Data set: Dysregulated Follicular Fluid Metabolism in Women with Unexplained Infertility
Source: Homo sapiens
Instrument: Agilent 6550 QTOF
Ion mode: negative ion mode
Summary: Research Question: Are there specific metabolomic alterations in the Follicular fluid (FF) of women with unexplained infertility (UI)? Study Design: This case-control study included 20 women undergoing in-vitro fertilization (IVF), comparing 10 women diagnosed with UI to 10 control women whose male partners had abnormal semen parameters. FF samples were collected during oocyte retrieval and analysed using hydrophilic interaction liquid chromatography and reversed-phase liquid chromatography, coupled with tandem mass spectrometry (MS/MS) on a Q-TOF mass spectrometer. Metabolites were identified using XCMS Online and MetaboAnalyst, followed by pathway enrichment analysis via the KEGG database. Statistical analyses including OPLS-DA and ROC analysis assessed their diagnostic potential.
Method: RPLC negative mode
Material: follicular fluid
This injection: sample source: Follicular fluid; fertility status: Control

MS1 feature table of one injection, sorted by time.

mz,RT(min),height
323.0107,5.09,7.0e2
406.9928,5.09,6.8e2
421.0017,5.09,6.7e2
146.9861,5.09,6.5e2
191.0125,5.09,6.2e2
194.0809,5.09,5.9e2
258.8136,5.09,5.2e2
182.9887,5.09,4.9e2
367.1312,5.09,4.8e2
230.8590,5.09,4.6e2
313.1158,5.11,1.4e3
225.8433,5.11,7.7e2
418.9943,5.11,7.3e2
143.8649,5.11,6.6e2
234.9266,5.11,5.3e2
181.8372,5.11,5.3e2
151.0380,5.11,4.7e2
180.8567,5.11,4.0e2
112.9043,5.11,3.8e2
309.1668,5.15,2.5e3
395.1615,5.15,1.2e3
322.9886,5.15,9.4e2
258.9190,5.15,9.3e2
226.9951,5.15,6.6e2
254.1471,5.15,5.7e2
440.0222,5.20,2.9e3
442.0188,5.20,1.3e3
358.9915,5.20,1.1e3
441.1095,5.20,9.9e2
491.9656,5.20,7.3e2
208.9844,5.20,6.9e2
194.9867,5.20,6.5e2
210.9961,5.20,6.2e2
241.1435,5.20,5.8e2
499.9821,5.20,4.6e2
289.1185,5.20,4.5e2
537.0221,5.20,4.2e2
210.9297,5.20,3.9e2
260.7847,5.20,3.9e2
303.1575,5.20,3.8e2
279.1239,5.20,3.6e2
257.9222,5.20,3.3e2
209.9877,5.24,2.3e3
242.1730,5.24,1.4e3
477.9892,5.24,1.1e3
296.9951,5.24,1.1e3
396.9978,5.24,1.0e3
228.9893,5.24,1.0e3
161.0135,5.24,9.7e2
478.9931,5.24,8.9e2
162.0179,5.24,8.3e2
437.0044,5.24,8.1e2
291.0048,5.24,8.0e2
384.9920,5.24,8.0e2
314.8794,5.24,7.9e2
387.1798,5.24,7.9e2
234.9959,5.24,6.7e2
431.1697,5.24,6.6e2
224.9948,5.24,6.1e2
493.9626,5.24,5.6e2
497.9833,5.24,4.8e2
509.0155,5.24,4.7e2
434.0074,5.24,4.4e2
515.0342,5.24,3.9e2
200.9215,5.24,3.8e2
511.9344,5.24,3.6e2
475.9881,5.28,1.3e3
157.8609,5.28,1.2e3
302.9909,5.28,1.1e3
388.9973,5.28,9.8e2
122.8923,5.28,7.9e2
429.0023,5.28,7.4e2
312.8800,5.28,5.9e2
215.0292,5.28,5.8e2
172.9559,5.28,5.3e2
287.9541,5.28,4.2e2
187.8701,5.30,2.1e3
318.9912,5.30,1.3e3
362.9923,5.30,1.3e3
390.9968,5.30,1.1e3
292.9838,5.30,1.0e3
415.0009,5.30,8.0e2
465.0024,5.30,7.0e2
140.9169,5.30,6.9e2
460.9913,5.30,6.7e2
557.0130,5.30,3.4e2
164.9228,5.30,3.2e2
324.9893,5.33,1.5e3
364.9998,5.33,9.9e2
282.9842,5.33,9.7e2
531.2896,5.33,8.3e2
232.9261,5.33,6.9e2
132.9172,5.33,6.9e2
539.2472,5.33,6.7e2
142.9923,5.33,6.4e2
500.9999,5.33,5.7e2
304.0529,5.33,4.6e2
377.0863,5.33,4.1e2
167.0154,5.33,4.0e2
280.0593,5.33,3.1e2
316.9875,5.36,1.3e3
334.9922,5.36,1.3e3
392.9968,5.36,9.8e2
426.9927,5.36,7.5e2
164.9960,5.36,7.2e2
485.0074,5.36,6.5e2
258.8183,5.36,5.2e2
589.2292,5.36,4.7e2
253.8251,5.36,3.8e2
240.9875,5.41,9.7e2
314.9906,5.41,9.5e2
326.9833,5.41,8.4e2
140.9939,5.41,8.4e2
154.9912,5.41,8.3e2
424.1397,5.41,8.0e2
352.0545,5.41,7.9e2
387.1759,5.41,6.8e2
467.0357,5.41,5.3e2
352.0817,5.41,5.0e2
188.9969,5.41,4.7e2
261.8120,5.41,3.5e2
316.8756,5.41,3.2e2
405.0031,5.43,9.8e2
449.0013,5.43,9.6e2
284.9939,5.43,9.4e2
141.8680,5.43,8.7e2
222.8459,5.43,6.6e2
527.0148,5.43,6.3e2
118.0280,5.43,6.1e2
222.9971,5.43,5.8e2
352.1297,5.43,5.8e2
349.0374,5.43,5.7e2
182.9867,5.43,5.0e2
519.0030,5.43,4.8e2
362.9968,5.45,1.2e3
264.9916,5.45,1.0e3
505.2356,5.45,8.9e2
210.8973,5.45,8.5e2
208.9336,5.45,7.5e2
459.0011,5.45,7.2e2
503.0103,5.45,6.9e2
200.9960,5.45,6.7e2
221.0022,5.45,5.4e2
311.1475,5.45,3.2e2
330.9863,5.48,1.8e3
306.9919,5.48,1.2e3
300.9960,5.48,1.0e3
412.9938,5.48,1.0e3
201.0999,5.48,9.5e2
246.9963,5.48,9.5e2
489.0131,5.48,7.1e2
285.1235,5.48,6.8e2
525.1116,5.48,5.0e2
234.9332,5.48,4.8e2
176.9921,5.48,4.5e2
579.0052,5.48,3.8e2
304.9840,5.50,1.8e3
236.9940,5.50,8.6e2
272.9890,5.50,8.1e2
482.9978,5.50,7.7e2
216.0967,5.50,6.6e2
310.1710,5.50,6.1e2
537.0157,5.50,5.3e2
189.8682,5.50,4.4e2
551.0099,5.50,3.7e2
280.9911,5.52,1.2e3
344.9922,5.52,1.1e3
294.9892,5.52,1.1e3
170.9878,5.52,1.0e3
420.9986,5.52,9.4e2
320.9911,5.52,9.2e2
225.8437,5.52,8.4e2
283.0004,5.52,8.1e2
194.9891,5.52,8.0e2
442.9991,5.52,8.0e2
475.0060,5.52,7.8e2
497.0062,5.52,6.3e2
263.8505,5.52,6.2e2
506.2372,5.52,5.7e2
126.9038,5.52,5.4e2
504.9968,5.52,4.9e2
547.0224,5.52,4.2e2
286.9917,5.55,1.4e3
314.9846,5.55,1.2e3
332.9941,5.55,1.1e3
366.0703,5.55,1.0e3
438.9976,5.55,8.5e2
383.0643,5.55,8.1e2
517.0014,5.55,6.4e2
347.1483,5.55,6.2e2
204.0832,5.55,4.3e2
340.9952,5.60,1.4e3
270.9078,5.60,4.0e2
228.8639,5.61,1.6e3
158.8916,5.61,1.2e3
135.8929,5.61,1.1e3
469.0121,5.61,9.2e2
270.9827,5.61,8.1e2
490.9983,5.61,7.9e2
513.0167,5.61,6.4e2
